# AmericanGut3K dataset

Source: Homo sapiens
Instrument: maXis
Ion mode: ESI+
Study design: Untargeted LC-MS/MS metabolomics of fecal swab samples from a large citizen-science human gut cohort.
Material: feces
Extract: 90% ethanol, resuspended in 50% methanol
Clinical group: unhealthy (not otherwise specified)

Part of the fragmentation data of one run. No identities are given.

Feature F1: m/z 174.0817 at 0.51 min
{"ions": {"84.0761": 20, "132.0027": 28, "150.0146": 83, "172.2025": 26, "174.0834": 100}}

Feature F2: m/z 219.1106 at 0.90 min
{"ions": {"124.9929": 19, "140.8249": 25, "159.0877": 29, "173.1298": 24, "193.0213": 16, "202.1135": 29, "217.1037": 100}}

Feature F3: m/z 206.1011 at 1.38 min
{"ions": {"83.0858": 4, "117.0548": 3, "118.0634": 14, "132.0813": 8, "133.0824": 11, "143.9978": 4, "144.0824": 4, "146.0601": 57, "152.9473": 4, "155.0507": 4, "159.0878": 8, "170.0585": 5, "188.0701": 100, "189.0770": 8, "206.1022": 4}}

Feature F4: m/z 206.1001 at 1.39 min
{"ions": {"115.0559": 4, "118.0653": 11, "123.1193": 3, "130.0635": 4, "132.0778": 3, "143.0714": 4, "144.0823": 20, "146.0583": 26, "147.0616": 5, "149.1347": 4, "159.0903": 8, "188.0703": 100, "189.0706": 10}}

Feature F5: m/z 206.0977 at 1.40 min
{"ions": {"118.0639": 10, "130.0665": 5, "144.0808": 17, "146.0597": 25, "149.1332": 3, "159.0888": 12, "170.0585": 5, "188.0701": 100, "189.0687": 5}}

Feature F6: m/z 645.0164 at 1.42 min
{"ions": {"250.9342": 57, "256.1000": 60, "264.8187": 42, "295.1949": 100, "298.8880": 52, "344.9569": 50, "386.8679": 77, "388.8302": 75, "447.9397": 72, "456.6725": 40, "511.8820": 65, "514.8790": 77, "532.9077": 45, "562.9622": 72, "603.0355": 80}}

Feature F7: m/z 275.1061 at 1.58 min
{"ions": {"154.0139": 9, "157.0953": 7, "159.0804": 6, "231.1175": 6, "250.9356": 12, "257.1316": 7, "258.1678": 5, "259.1257": 6, "268.9600": 10, "270.0276": 6, "275.1072": 100}}

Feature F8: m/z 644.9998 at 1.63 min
{"ions": {"346.8341": 69, "378.0791": 62, "390.8154": 59, "391.8407": 55, "467.1639": 69, "475.2414": 100, "528.7839": 66, "561.4918": 100, "601.9742": 69, "618.7422": 97}}

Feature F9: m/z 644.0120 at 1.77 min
{"ions": {"261.1010": 7, "261.1248": 6, "268.9377": 11, "332.9313": 6, "352.0310": 10, "358.9592": 8, "391.0486": 6, "418.7824": 6, "439.0203": 6, "543.8110": 6, "551.2255": 7, "556.9819": 6, "566.1976": 6, "566.7712": 8, "598.1910": 8, "607.8176": 10, "613.2356": 6, "644.0117": 100}}

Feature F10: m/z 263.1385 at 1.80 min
{"ions": {"89.0451": 4, "123.0790": 7, "132.9870": 5, "134.9876": 5, "161.0527": 6, "167.0462": 5, "206.9836": 4, "219.1932": 5, "223.0707": 5, "261.1310": 100, "261.2950": 3}}

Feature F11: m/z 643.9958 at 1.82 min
{"ions": {"232.9329": 79, "260.8920": 63, "315.0617": 54, "315.9731": 63, "325.1161": 56, "396.8974": 100, "404.9885": 60, "411.0166": 44, "447.3744": 56, "472.9160": 40, "499.1543": 54, "545.0976": 63, "546.8107": 44, "582.0069": 67, "599.7827": 77, "601.3378": 56, "628.6814": 49, "641.2596": 58}}

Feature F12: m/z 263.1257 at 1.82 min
{"ions": {"154.0253": 5, "166.9995": 8, "235.1212": 5, "242.8864": 6, "259.3176": 6, "260.9331": 6, "261.1291": 100}}

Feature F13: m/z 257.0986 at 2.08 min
{"ions": {"131.0642": 46, "133.0864": 100, "178.9330": 90, "196.0874": 54, "231.1428": 64, "233.0835": 77, "250.9387": 44}}

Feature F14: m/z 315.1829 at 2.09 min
{"ions": {"87.0421": 9, "89.0553": 21, "103.0389": 100, "110.0916": 10, "147.0664": 11, "151.0970": 11, "177.1069": 18, "191.0925": 24, "203.1022": 8, "212.9330": 7, "250.8938": 12, "263.0164": 7, "269.1305": 8, "279.1423": 87, "280.1426": 12, "284.1171": 7, "284.9003": 9, "297.1510": 38}}

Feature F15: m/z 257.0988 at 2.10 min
{"ions": {"133.0806": 10, "176.9365": 7, "188.0464": 9, "197.0965": 7, "201.0393": 11, "229.0483": 6, "239.1490": 6, "239.9630": 10, "250.9443": 11, "257.0965": 100}}

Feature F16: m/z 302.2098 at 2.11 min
{"ions": {"89.0600": 50, "133.0856": 39, "134.0899": 6, "177.1104": 7, "195.1215": 4, "239.1486": 4, "283.1751": 100, "284.1785": 40, "285.1832": 8, "300.1982": 5}}

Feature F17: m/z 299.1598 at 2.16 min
{"ions": {"89.0593": 24, "133.0857": 20, "177.1105": 14, "283.1746": 100, "284.1798": 7}}

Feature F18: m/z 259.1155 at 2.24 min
{"ions": {"105.0323": 6, "120.0794": 5, "128.9554": 8, "153.0173": 8, "201.1183": 8, "207.0587": 6, "212.9466": 6, "232.0113": 8, "243.0725": 6, "253.0571": 11, "257.1249": 5, "259.1157": 100}}

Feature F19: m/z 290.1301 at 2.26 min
{"ions": {"129.1054": 100, "181.9733": 93, "189.0077": 62, "203.9136": 72, "220.8896": 62, "221.0375": 52, "221.0759": 52, "227.1960": 50, "231.0586": 60, "266.0125": 48, "271.0924": 55, "273.7502": 90, "280.8973": 52, "290.1281": 45}}

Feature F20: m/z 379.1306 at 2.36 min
{"ions": {"176.8918": 6, "191.0813": 6, "195.0531": 6, "196.0574": 7, "196.9452": 7, "221.0515": 8, "239.0825": 7, "260.0344": 6, "277.0951": 8, "291.1103": 11, "295.1113": 7, "319.1362": 35, "320.0994": 6, "321.1218": 8, "333.8369": 8, "362.0059": 8, "377.1436": 100, "379.1318": 89}}

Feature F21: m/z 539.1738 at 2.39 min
{"ions": {"99.9865": 6, "101.0704": 7, "191.0229": 6, "246.0656": 5, "247.0525": 6, "274.1529": 6, "314.9706": 6, "317.0482": 10, "419.2284": 10, "436.2177": 6, "437.2461": 8, "459.2156": 5, "468.9366": 10, "489.5296": 5, "490.9629": 6, "529.0140": 5, "537.2028": 5, "539.1755": 100}}

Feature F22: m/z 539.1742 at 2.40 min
{"ions": {"97.0291": 5, "130.9325": 7, "135.9555": 5, "168.9297": 6, "174.9662": 9, "191.0065": 8, "256.9738": 7, "283.1111": 6, "312.9075": 7, "338.8253": 5, "408.3182": 4, "419.2250": 19, "420.2323": 8, "438.2250": 5, "440.9888": 4, "514.7464": 4, "537.1768": 6, "539.1765": 100}}

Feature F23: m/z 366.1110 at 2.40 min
{"ions": {"114.0372": 19, "160.0413": 100, "161.0337": 4, "163.0838": 3, "207.0730": 20, "208.0800": 4, "223.1565": 3, "242.8653": 4, "247.9369": 4, "285.1115": 5, "319.1543": 4, "337.2032": 5, "341.9955": 4, "364.1635": 19}}

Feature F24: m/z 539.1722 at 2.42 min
{"ions": {"95.0824": 14, "169.0474": 10, "209.0756": 9, "210.1197": 10, "235.1288": 9, "272.3427": 9, "281.1008": 9, "284.0594": 10, "290.0818": 10, "292.0818": 9, "361.8320": 10, "375.1363": 10, "390.0681": 10, "420.2313": 11, "439.2552": 10, "528.5006": 9, "530.0048": 11, "539.1758": 100}}

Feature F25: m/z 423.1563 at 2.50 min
{"ions": {"123.0923": 6, "163.0197": 6, "173.0893": 8, "192.0566": 6, "231.0335": 6, "253.1054": 6, "277.1016": 22, "278.9337": 9, "289.0807": 9, "301.1211": 7, "330.9209": 9, "346.8812": 8, "352.9825": 10, "363.0700": 8, "363.1642": 19, "402.9469": 8, "421.1676": 100, "423.1552": 86}}

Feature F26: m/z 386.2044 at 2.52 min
{"ions": {"87.0414": 5, "89.0596": 30, "103.0361": 5, "116.0609": 3, "131.0685": 8, "133.0859": 37, "147.0650": 5, "177.1115": 12, "235.1162": 4, "261.1548": 3, "283.1775": 4, "331.9937": 3, "341.1832": 3, "370.8885": 3, "371.2255": 100, "372.2306": 6}}

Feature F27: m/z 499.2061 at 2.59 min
{"ions": {"123.1150": 10, "145.0124": 9, "207.0510": 13, "233.0631": 12, "251.0714": 14, "258.9865": 12, "277.0945": 20, "289.0462": 11, "369.0941": 14, "409.1798": 43, "436.0358": 11, "453.1995": 100, "454.1870": 14, "477.7582": 13, "479.2539": 9, "483.0909": 9, "496.2527": 10, "497.2542": 13}}

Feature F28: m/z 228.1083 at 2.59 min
{"ions": {"74.9308": 9, "94.8677": 13, "131.0037": 8, "139.0492": 27, "145.0164": 10, "145.9269": 7, "161.0669": 51, "163.0273": 23, "167.0507": 9, "181.0379": 24, "183.0794": 23, "183.9562": 8, "185.0364": 13, "189.0458": 18, "200.1134": 9, "205.0894": 100, "207.0526": 34, "228.1089": 38}}

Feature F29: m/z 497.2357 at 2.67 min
{"ions": {"141.0207": 3, "222.9396": 3, "279.0521": 3, "303.1046": 3, "307.9229": 4, "398.2166": 3, "451.2073": 4, "478.2711": 5, "495.1184": 3, "495.1923": 5, "495.2407": 100, "495.2961": 9, "497.2354": 97}}

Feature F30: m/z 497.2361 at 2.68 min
{"ions": {"166.0421": 3, "466.2765": 3, "495.2406": 100, "495.3060": 4, "497.2370": 94}}

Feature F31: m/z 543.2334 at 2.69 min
{"ions": {"163.0054": 10, "233.0667": 15, "249.1860": 8, "251.0662": 8, "321.1207": 14, "328.9477": 10, "347.1410": 11, "356.9028": 8, "366.1413": 8, "452.5295": 8, "453.2057": 15, "463.1409": 8, "485.8009": 8, "497.2261": 100, "498.2228": 16, "498.4920": 10, "507.5138": 8, "541.2773": 15}}

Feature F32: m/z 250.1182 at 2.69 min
{"ions": {"100.9913": 13, "126.0432": 20, "130.0835": 15, "139.0544": 25, "142.0808": 14, "145.0174": 22, "161.0117": 13, "161.0668": 35, "163.0271": 45, "181.0357": 15, "181.1002": 18, "183.0778": 15, "189.0401": 45, "196.0878": 33, "205.0937": 22, "207.0528": 51, "227.1047": 100, "250.1207": 24}}

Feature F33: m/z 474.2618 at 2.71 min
{"ions": {"87.0443": 4, "89.0599": 38, "103.0389": 4, "133.0859": 39, "177.1113": 20, "221.1392": 5, "371.2294": 5, "415.2540": 3, "459.2798": 100, "460.2844": 15}}

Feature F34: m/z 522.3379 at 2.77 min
{"ions": {"87.0442": 4, "89.0598": 52, "131.0701": 3, "133.0855": 50, "134.0892": 5, "177.1116": 23, "221.1382": 5, "265.1645": 3, "459.2805": 3, "503.3061": 100, "504.3099": 23, "505.3086": 5, "520.3326": 94, "522.3372": 5}}

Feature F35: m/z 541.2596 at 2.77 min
{"ions": {"86.9779": 3, "332.1766": 3, "539.2678": 100, "541.2606": 89}}

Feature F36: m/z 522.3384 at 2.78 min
{"ions": {"87.0439": 4, "89.0600": 47, "133.0857": 50, "134.0878": 4, "177.1118": 20, "221.1377": 6, "265.1635": 4, "459.2774": 3, "503.3063": 100, "504.3089": 21, "505.3138": 4, "520.3326": 88, "522.3379": 6}}

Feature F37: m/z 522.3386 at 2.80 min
{"ions": {"89.0598": 45, "133.0858": 47, "134.0891": 4, "177.1115": 22, "221.1371": 8, "265.1644": 3, "309.1899": 4, "459.2779": 3, "503.3071": 100, "504.3097": 22, "505.3108": 6, "520.3319": 92, "522.3403": 4}}

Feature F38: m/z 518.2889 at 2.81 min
{"ions": {"87.0433": 4, "89.0596": 50, "103.0370": 6, "131.0705": 5, "133.0857": 50, "134.0887": 3, "177.1123": 20, "221.1374": 8, "265.1624": 4, "459.2744": 4, "503.3058": 100, "504.3109": 16}}

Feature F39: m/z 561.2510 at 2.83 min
{"ions": {"99.0474": 8, "171.0589": 11, "199.0310": 6, "205.0741": 6, "212.1085": 8, "226.0723": 8, "241.1094": 7, "287.1451": 7, "329.1467": 6, "349.0046": 5, "353.0174": 5, "453.9536": 7, "459.5198": 9, "465.8100": 5, "485.0683": 6, "512.9404": 6, "527.2189": 8, "561.2482": 100}}

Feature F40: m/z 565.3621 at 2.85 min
{"ions": {"89.0600": 41, "133.0856": 43, "177.1116": 20, "221.1379": 6, "353.2169": 3, "547.3333": 100, "548.3350": 27, "549.3383": 7, "565.3625": 49}}

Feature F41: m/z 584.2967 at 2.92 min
{"ions": {"164.9922": 6, "206.9782": 5, "215.1469": 7, "305.1675": 6, "335.7399": 5, "342.9877": 5, "450.8810": 5, "452.2255": 9, "480.1590": 5, "486.8121": 5, "492.0777": 7, "525.2886": 53, "526.2957": 14, "527.2941": 8, "565.3183": 6, "581.1755": 5, "581.3604": 5, "584.2973": 100}}

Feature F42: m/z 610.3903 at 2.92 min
{"ions": {"89.0598": 20, "133.0858": 24, "177.1122": 10, "591.3588": 46, "592.3632": 10, "593.3631": 3, "608.3851": 100, "610.3905": 8}}

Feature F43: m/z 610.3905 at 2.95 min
{"ions": {"89.0599": 20, "133.0858": 20, "177.1116": 9, "591.3589": 42, "592.3635": 11, "608.3856": 100, "610.3911": 7}}

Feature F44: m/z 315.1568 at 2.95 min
{"ions": {"89.0593": 11, "144.0791": 7, "163.0243": 7, "166.0928": 12, "174.0735": 7, "177.1107": 8, "181.0387": 9, "196.0856": 9, "207.0541": 10, "210.1145": 6, "233.0634": 5, "241.1111": 6, "251.0801": 8, "265.0990": 5, "277.0885": 8, "283.1727": 5, "293.1491": 8, "315.1558": 100}}

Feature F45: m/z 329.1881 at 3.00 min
{"ions": {"86.0992": 15, "89.0595": 100, "102.0699": 20, "120.0791": 17, "131.0681": 28, "133.0857": 78, "155.1000": 17, "166.0908": 77, "177.1145": 52, "184.0991": 16, "186.8722": 12, "188.1050": 29, "195.0632": 14, "210.1251": 20, "221.1352": 28, "232.1275": 18, "245.0681": 15, "289.9930": 21}}

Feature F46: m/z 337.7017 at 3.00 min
{"ions": {"89.0596": 100, "133.0868": 60, "144.0768": 25, "166.0892": 34, "177.1121": 17, "188.1043": 22, "205.0873": 11, "207.0511": 19, "218.0980": 14, "221.1361": 8, "232.1315": 15, "233.0771": 9, "251.0803": 9, "254.1470": 10, "277.0958": 21, "315.1598": 48, "318.7028": 14, "329.1831": 19}}

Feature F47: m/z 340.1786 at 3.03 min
{"ions": {"90.0617": 5, "129.0525": 4, "131.0650": 8, "137.0582": 4, "144.0755": 4, "147.0659": 5, "161.0630": 4, "166.0885": 11, "217.1160": 4, "219.1198": 4, "255.1304": 4, "262.0038": 6, "298.2034": 5, "314.8482": 3, "317.6583": 5, "329.1906": 4, "337.6793": 3, "340.1786": 100}}

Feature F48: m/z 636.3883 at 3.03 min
{"ions": {"89.0598": 69, "131.0769": 11, "133.0851": 100, "134.0930": 11, "175.0934": 12, "177.1105": 39, "178.1196": 8, "203.1395": 10, "221.1350": 6, "265.1618": 25, "283.1768": 9, "353.1062": 6, "371.2186": 6, "397.2436": 14, "547.3322": 7, "591.3486": 7, "592.3852": 6, "636.3927": 37}}

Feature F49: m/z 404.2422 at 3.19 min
{"ions": {"89.0584": 94, "90.0620": 13, "133.0859": 100, "144.0739": 55, "155.0941": 12, "166.0895": 78, "177.1124": 62, "188.1030": 34, "199.1246": 14, "207.0570": 12, "210.1160": 35, "232.1299": 22, "265.1664": 11, "373.2149": 17, "381.2000": 19, "384.7337": 13, "385.2325": 19, "395.2256": 82}}

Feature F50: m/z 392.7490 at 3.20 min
{"ions": {"87.0457": 9, "89.0601": 100, "102.0662": 13, "103.0377": 12, "124.0842": 11, "133.0856": 76, "134.0916": 8, "144.0769": 18, "146.0936": 9, "155.0992": 38, "166.0902": 9, "175.0963": 8, "177.1120": 53, "179.1237": 7, "199.1234": 31, "221.1385": 40, "384.2352": 31, "391.1855": 9}}

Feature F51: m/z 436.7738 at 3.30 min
{"ions": {"87.0486": 25, "89.0597": 89, "102.0701": 11, "124.0845": 11, "133.0857": 100, "140.0739": 12, "144.0738": 21, "146.0924": 19, "155.1002": 28, "175.0896": 12, "177.1124": 90, "188.1059": 18, "199.1235": 18, "221.1387": 46, "243.1532": 13, "244.9822": 10, "265.1605": 19, "428.2588": 22}}

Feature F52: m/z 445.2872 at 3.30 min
{"ions": {"80.0539": 13, "87.0439": 16, "89.0614": 55, "131.0677": 17, "133.0858": 100, "145.0800": 15, "177.1111": 55, "188.1054": 23, "219.1237": 14, "221.1388": 40, "232.1287": 17, "373.1239": 16, "428.2664": 63, "428.7584": 23, "436.7727": 26, "439.7447": 13, "442.7138": 13, "443.1849": 19}}

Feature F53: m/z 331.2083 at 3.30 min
{"ions": {"119.0513": 4, "143.0121": 4, "172.9929": 3, "186.9084": 4, "225.0645": 4, "240.1186": 5, "260.9845": 2, "266.8685": 2, "307.2089": 3, "308.8444": 3, "314.0831": 3, "314.2672": 2, "319.1595": 4, "329.1949": 15, "329.6713": 4, "331.2069": 100}}

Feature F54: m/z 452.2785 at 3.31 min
{"ions": {"89.0609": 43, "103.0400": 36, "109.0578": 12, "133.0866": 100, "155.0990": 15, "177.1149": 84, "199.1221": 17, "219.1219": 18, "221.1365": 43, "254.1462": 12, "265.1568": 12, "271.8190": 12, "382.2260": 14, "443.7619": 12, "446.2468": 20, "446.7403": 13, "450.2451": 72, "450.7434": 19}}

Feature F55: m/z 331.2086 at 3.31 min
{"ions": {"144.1131": 3, "148.0795": 3, "165.0788": 3, "172.8234": 4, "184.1037": 3, "190.1285": 2, "223.1149": 2, "234.9801": 2, "275.8008": 4, "285.1822": 3, "303.1046": 3, "308.0038": 2, "308.8965": 2, "328.0643": 2, "329.1518": 2, "329.1858": 14, "331.2096": 100}}

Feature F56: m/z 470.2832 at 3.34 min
{"ions": {"89.0604": 100, "133.0841": 96, "144.0778": 25, "155.0697": 13, "177.1114": 70, "188.1002": 35, "193.0833": 13, "199.1257": 31, "221.1346": 32, "243.1510": 23, "287.1470": 13, "298.1776": 13, "321.1206": 15, "367.1906": 16, "450.7630": 17, "458.8012": 30, "461.2722": 38, "462.2684": 28}}

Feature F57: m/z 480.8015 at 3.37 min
{"ions": {"89.0594": 65, "131.0687": 8, "133.0853": 100, "146.0934": 9, "155.0965": 19, "167.0958": 10, "177.1107": 62, "178.1136": 10, "221.1383": 20, "243.1532": 8, "251.8055": 8, "265.1616": 10, "287.1928": 10, "294.1781": 9, "368.7282": 9, "467.2446": 8, "468.9925": 9, "479.2491": 18}}

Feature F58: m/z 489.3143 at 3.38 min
{"ions": {"89.0597": 85, "133.0870": 100, "166.0952": 30, "177.1132": 59, "210.1274": 19, "218.2221": 14, "232.1310": 32, "243.1520": 19, "262.1342": 14, "265.1673": 13, "375.0338": 14, "436.7908": 14, "472.2941": 52, "472.7859": 16, "480.8026": 37, "481.2994": 46, "482.8097": 16, "483.2705": 26}}

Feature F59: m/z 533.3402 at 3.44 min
{"ions": {"89.0600": 60, "102.0679": 36, "133.0859": 100, "177.1093": 39, "188.1072": 20, "221.1362": 23, "232.1290": 20, "239.1432": 10, "254.1411": 10, "265.1626": 21, "276.1543": 10, "516.3191": 22, "516.8214": 17, "524.8301": 64, "525.3298": 39, "527.2934": 12, "531.2728": 12, "533.3466": 46}}

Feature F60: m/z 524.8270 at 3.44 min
{"ions": {"89.0595": 61, "102.0679": 20, "133.0874": 91, "177.1138": 100, "199.1207": 20, "200.1325": 15, "221.1393": 30, "243.1462": 18, "265.1651": 22, "353.2253": 16, "399.0675": 12, "433.7082": 22, "468.8490": 16, "469.7425": 13, "488.9137": 12, "516.8088": 16, "521.7884": 14, "523.2701": 49}}

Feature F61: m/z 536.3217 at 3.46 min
{"ions": {"89.0593": 65, "124.0839": 13, "133.0852": 100, "144.0769": 18, "146.0905": 26, "177.1118": 53, "178.1197": 14, "188.1002": 12, "199.1290": 20, "221.1383": 19, "237.0735": 19, "502.8208": 13, "519.2379": 12, "524.8287": 35, "525.3479": 15, "525.8318": 38, "527.3109": 45, "528.8101": 12}}

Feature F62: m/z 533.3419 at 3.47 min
{"ions": {"87.0414": 20, "89.0604": 65, "133.0871": 100, "175.0932": 41, "177.1111": 56, "221.1370": 35, "230.1535": 23, "232.1308": 23, "243.1527": 29, "265.1624": 41, "298.1684": 20, "516.3204": 40, "516.8114": 23, "524.8312": 90, "525.3251": 51, "527.3103": 24, "527.8036": 27, "533.3396": 26}}

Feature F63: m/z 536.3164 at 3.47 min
{"ions": {"87.0462": 18, "89.0595": 52, "102.0686": 24, "133.0854": 100, "144.0741": 20, "155.0975": 27, "175.0952": 18, "177.1168": 46, "190.1199": 18, "221.1415": 49, "237.0764": 19, "243.1531": 17, "254.0270": 15, "261.1328": 21, "276.1475": 19, "527.3093": 33, "527.8096": 18, "536.3135": 24}}

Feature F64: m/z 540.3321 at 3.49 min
{"ions": {"80.0548": 30, "87.0424": 18, "89.0595": 95, "133.0853": 100, "175.0938": 25, "177.1110": 88, "178.1087": 19, "221.1118": 15, "221.1395": 20, "244.1559": 16, "265.1606": 17, "373.2139": 12, "393.0363": 14, "437.0775": 13, "447.2523": 14, "510.3102": 16, "538.2933": 43, "538.7957": 25}}

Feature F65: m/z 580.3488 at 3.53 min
{"ions": {"89.0597": 53, "124.0797": 36, "133.0854": 100, "134.0907": 25, "144.0790": 17, "163.0264": 13, "177.1129": 32, "188.1040": 14, "210.1170": 14, "221.1402": 17, "254.1429": 13, "271.1301": 13, "568.8531": 24, "569.3677": 16, "571.3319": 46, "571.8474": 17, "577.3691": 24, "580.3437": 55}}

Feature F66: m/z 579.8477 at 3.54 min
{"ions": {"89.0596": 78, "133.0849": 100, "155.1002": 24, "166.0886": 13, "177.1118": 51, "221.1375": 40, "232.1255": 27, "243.1538": 27, "252.1679": 13, "254.1431": 22, "309.1945": 12, "568.8556": 48, "569.3643": 14, "569.8624": 35, "571.3339": 16, "571.8340": 12, "577.3709": 26, "577.8587": 20}}

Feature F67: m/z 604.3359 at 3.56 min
{"ions": {"89.0587": 29, "133.0878": 34, "177.1122": 15, "188.1057": 13, "232.1281": 20, "254.1514": 9, "257.8061": 8, "298.1696": 15, "320.6913": 9, "347.2166": 9, "567.2938": 11, "593.3522": 40, "593.8444": 8, "594.3508": 11, "601.3301": 12, "601.8566": 38, "602.3632": 53, "604.3383": 100}}

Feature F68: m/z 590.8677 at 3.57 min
{"ions": {"87.0429": 11, "89.0607": 83, "124.0820": 15, "133.0852": 100, "139.9759": 11, "155.0994": 17, "177.1120": 39, "208.1413": 11, "221.1402": 11, "243.1557": 18, "327.2119": 11, "395.1254": 11, "425.4247": 10, "435.7518": 15, "582.2684": 11, "582.3616": 19, "589.3145": 21, "590.8640": 20}}

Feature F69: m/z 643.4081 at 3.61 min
{"ions": {"89.0574": 19, "115.0808": 9, "131.0698": 16, "133.0850": 57, "155.0994": 8, "177.1117": 32, "199.1302": 11, "221.1378": 31, "254.1428": 10, "626.8856": 10, "631.3372": 11, "634.8956": 35, "635.3932": 19, "635.8934": 18, "637.3298": 11, "637.7247": 12, "637.8724": 20, "643.4111": 100}}

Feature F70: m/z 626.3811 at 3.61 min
{"ions": {"89.0597": 12, "133.0839": 10, "177.1107": 12, "221.1383": 6, "243.1543": 7, "243.9377": 5, "244.9233": 7, "245.9377": 7, "246.9437": 7, "247.9285": 6, "265.1620": 10, "285.9497": 11, "539.9984": 9, "541.0133": 6, "559.0222": 6, "623.0302": 100, "623.8727": 9, "624.0342": 42}}

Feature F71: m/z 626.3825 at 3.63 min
{"ions": {"133.0844": 6, "177.1190": 6, "212.9218": 4, "245.9366": 7, "246.9217": 8, "272.9387": 7, "331.9552": 8, "332.9486": 5, "393.9704": 6, "394.9685": 5, "415.9711": 4, "477.0082": 4, "541.0128": 11, "554.6785": 5, "622.0276": 6, "623.0309": 100, "624.0353": 47, "624.3851": 12}}

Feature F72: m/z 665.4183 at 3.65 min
{"ions": {"89.0635": 17, "133.0853": 32, "177.1146": 38, "221.1399": 17, "237.0766": 13, "265.1603": 16, "439.2574": 15, "452.2938": 20, "546.1995": 13, "624.8284": 13, "649.3913": 15, "656.9094": 76, "657.4105": 30, "657.9061": 25, "659.4028": 15, "659.9006": 15, "662.9957": 14, "665.4177": 100}}

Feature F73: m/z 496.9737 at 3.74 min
{"ions": {"89.0592": 100, "102.0663": 10, "111.0725": 10, "124.0807": 19, "133.0851": 84, "144.0780": 9, "146.0940": 19, "166.0880": 20, "177.1087": 48, "199.1222": 28, "200.1251": 10, "215.1251": 13, "221.1389": 25, "222.1329": 10, "243.1499": 25, "254.1500": 10, "292.8371": 11, "494.7383": 10}}

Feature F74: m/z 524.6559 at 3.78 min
{"ions": {"87.0434": 15, "89.0580": 61, "102.0681": 10, "131.0683": 16, "133.0846": 100, "146.0908": 12, "166.0883": 17, "177.1117": 93, "199.1280": 44, "221.1380": 19, "231.0579": 10, "237.8232": 15, "243.1475": 24, "262.1426": 10, "315.1613": 11, "508.5926": 10, "513.3174": 13, "517.3045": 11}}
